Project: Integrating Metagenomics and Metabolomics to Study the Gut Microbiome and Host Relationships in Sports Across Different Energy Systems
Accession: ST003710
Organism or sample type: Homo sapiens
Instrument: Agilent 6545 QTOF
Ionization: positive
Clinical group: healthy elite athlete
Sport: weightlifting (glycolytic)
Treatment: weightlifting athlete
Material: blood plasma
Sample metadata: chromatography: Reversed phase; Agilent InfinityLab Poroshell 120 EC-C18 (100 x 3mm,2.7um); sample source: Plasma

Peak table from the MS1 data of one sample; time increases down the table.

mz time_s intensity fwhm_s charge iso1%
930.491 885 3.2e3 102 - -
798.597 885 2.8e3 14 - -
823.538 885 2.4e3 49 - -
740.560 885 2.1e3 50 - -
628.376 885 2.1e3 54 - -
755.596 885 2.0e3 12 - -
715.573 885 1.3e3 9 - -
640.536 886 3.0e3 17 - -
897.457 886 1.7e3 29 - -
543.428 886 1.7e3 4 - -
863.508 886 1.5e3 27 - -
575.466 886 1.4e3 34 - -
431.392 886 1.3e3 26 - -
503.410 887 4.9e3 7 - -
543.400 887 4.1e3 5 - -
374.303 887 2.2e3 18 - -
678.508 887 1.6e3 18 - -
561.408 887 1.6e3 12 - -
866.498 887 1.5e3 23 - -
751.570 887 1.4e3 5 - -
601.477 887 1.4e3 16 - -
378.298 888 3.7e3 5 - -
848.632 888 2.4e3 9 - -
802.537 888 1.8e3 37 - -
195.122 888 1.5e3 13 - -
924.486 888 1.5e3 13 - -
578.487 888 1.5e3 9 - -
788.720 888 1.4e3 12 - -
421.368 888 1.3e3 6 - -
239.237 889 7.1e3 4 - -
257.248 889 4.4e3 4 - -
57.070 889 3.1e3 14 - -
515.371 889 2.6e3 13 - -
84.946 889 2.3e3 87 - -
353.267 889 2.1e3 5 - -
728.558 889 1.5e3 18 - -
714.497 889 1.4e3 8 - -
473.363 890 2.6e3 18 - -
770.513 890 2.5e3 36 - -
816.620 890 1.9e3 8 - -
137.133 890 1.8e3 13 - -
836.671 890 1.8e3 14 - -
102.954 890 1.4e3 31 - -
461.325 891 2.0e3 8 - -
503.377 891 1.6e3 34 - -
376.319 891 1.5e3 6 - -
281.248 892 8.7e3 5 - -
263.237 892 2.7e3 7 - -
888.522 892 2.4e3 56 - -
734.606 892 2.1e3 10 - -
589.445 892 2.0e3 9 - -
704.523 892 1.9e3 28 - -
890.513 892 1.9e3 5 - -
141.114 892 1.2e3 13 - -
816.644 893 1.9e3 11 - -
861.500 893 1.7e3 98 - -
575.390 893 1.6e3 15 - -
520.337 893 1.6e3 8 - -
750.549 893 1.4e3 12 - -
579.423 893 1.4e3 6 - -
419.353 893 1.3e3 11 - -
804.603 894 7.1e3 8 - -
536.468 894 5.3e3 4 - -
414.432 894 3.3e3 5 - -
119.086 894 3.3e3 9 - -
753.564 894 2.4e3 47 - -
800.542 894 1.9e3 22 - -
885.499 894 1.8e3 16 - -
87.936 894 1.7e3 10 - -
777.572 894 1.6e3 13 - -
114.091 894 1.4e3 6 - -
755.603 894 1.4e3 35 - -
586.502 895 1.8e3 14 - -
98.972 895 1.6e3 30 - -
905.512 895 1.6e3 7 - -
848.650 895 1.5e3 11 - -
860.614 895 1.3e3 21 - -
798.621 896 3.5e3 6 - -
767.536 896 2.4e3 72 - -
591.460 896 2.2e3 31 - -
465.357 896 1.9e3 12 - -
757.678 896 1.6e3 12 - -
922.474 896 1.5e3 6 - -
85.941 897 4.5e3 61 - -
354.337 897 2.6e3 11 - -
779.598 897 2.0e3 8 - -
305.248 898 7.6e3 4 - -
407.336 898 2.8e3 16 - -
826.558 898 1.8e3 22 - -
793.547 899 1.9e3 9 - -
794.510 899 1.7e3 9 - -
813.552 899 1.5e3 5 - -
850.559 899 1.4e3 11 - -
319.301 899 1.3e3 9 - -
716.554 900 7.1e3 13 1 52
596.510 900 3.4e3 14 - -
880.521 900 1.8e3 8 - -
298.380 900 1.6e3 50 - -
470.420 900 1.4e3 7 - -
835.661 901 3.3e3 16 - -
771.525 901 1.8e3 28 - -
122.055 901 1.4e3 10 - -
101.060 901 1.3e3 7 - -
775.570 902 4.5e3 44 - -
645.499 902 4.0e3 6 - -
724.527 902 2.7e3 40 - -
270.280 902 2.2e3 9 - -
380.251 902 1.7e3 11 - -
748.579 902 1.6e3 10 - -
789.561 902 1.6e3 11 - -
672.527 903 6.9e3 11 1 48
104.107 903 2.2e3 12 - -
391.308 903 1.6e3 4 - -
748.537 903 1.6e3 16 - -
816.698 903 1.5e3 8 - -
363.311 904 3.7e3 5 - -
561.412 904 3.0e3 8 - -
840.639 904 1.8e3 21 - -
706.638 904 1.6e3 11 - -
772.035 904 1.3e3 12 - -
535.398 905 8.7e3 8 1 37
123.117 905 8.5e3 6 - -
83.086 905 8.4e3 6 - -
691.531 905 8.2e3 4 1 52
97.101 905 6.9e3 6 - -
221.227 905 5.9e3 6 - -
85.102 905 5.2e3 6 - -
406.330 905 5.0e3 7 - -
111.117 905 4.9e3 12 - -
137.133 905 4.7e3 5 - -
433.210 905 3.9e3 4 - -
507.273 905 3.7e3 7 - -
805.503 905 3.7e3 11 - -
69.070 905 3.4e3 9 - -
147.081 905 3.4e3 10 - -
475.339 905 3.4e3 4 - -
125.133 905 3.3e3 4 - -
339.272 905 2.7e3 6 - -
517.388 905 2.6e3 11 - -
99.117 905 2.5e3 4 - -
541.388 905 2.5e3 5 - -
501.392 905 2.4e3 8 - -
425.364 905 2.4e3 11 - -
115.964 905 2.3e3 34 - -
589.443 905 2.3e3 9 - -
399.252 905 2.2e3 50 - -
461.325 905 2.1e3 4 - -
404.315 905 2.0e3 9 - -
445.368 905 1.9e3 49 - -
601.481 905 1.8e3 16 - -
277.217 905 1.8e3 6 - -
848.633 905 1.7e3 7 - -
573.450 905 1.5e3 17 - -
536.166 905 1.5e3 11 - -
628.500 906 8.3e3 11 1 41
71.086 906 7.0e3 6 - -
81.070 906 6.6e3 5 - -
507.366 906 5.8e3 7 - -
545.390 906 5.4e3 5 2 54
151.148 906 4.0e3 4 - -
493.389 906 3.3e3 10 - -
515.372 906 3.0e3 6 - -
441.299 906 2.7e3 11 - -
578.419 906 2.6e3 6 - -
599.464 906 2.2e3 40 - -
734.612 906 2.1e3 10 - -
477.393 906 1.9e3 7 - -
579.425 906 1.9e3 5 - -
795.470 906 1.8e3 17 - -
279.094 906 1.8e3 83 - -
327.201 906 1.7e3 9 - -
468.385 906 1.6e3 14 - -
597.510 907 6.7e3 10 1 38
579.499 907 4.7e3 28 1 55
467.374 907 4.3e3 10 - -
354.337 907 4.3e3 9 - -
533.382 907 3.5e3 8 - -
552.485 907 3.4e3 19 1 53
319.299 907 3.0e3 11 - -
475.378 907 2.1e3 6 - -
520.409 907 2.1e3 6 - -
543.402 907 2.0e3 4 - -
403.359 907 1.7e3 36 - -
150.027 907 1.6e3 9 - -
449.363 908 6.7e3 7 1 26
489.356 908 5.6e3 7 - -
805.614 908 5.6e3 19 - -
503.410 908 3.5e3 8 - -
245.227 908 3.1e3 4 - -
561.488 908 3.0e3 35 - -
719.577 908 3.0e3 50 - -
812.553 908 2.7e3 8 - -
816.629 908 2.7e3 7 - -
299.258 908 2.3e3 5 - -
776.523 908 2.2e3 18 - -
593.478 908 2.0e3 10 - -
578.486 908 1.8e3 13 - -
846.633 908 1.5e3 6 - -
179.143 908 1.4e3 7 - -
820.527 909 8.4e3 14 - -
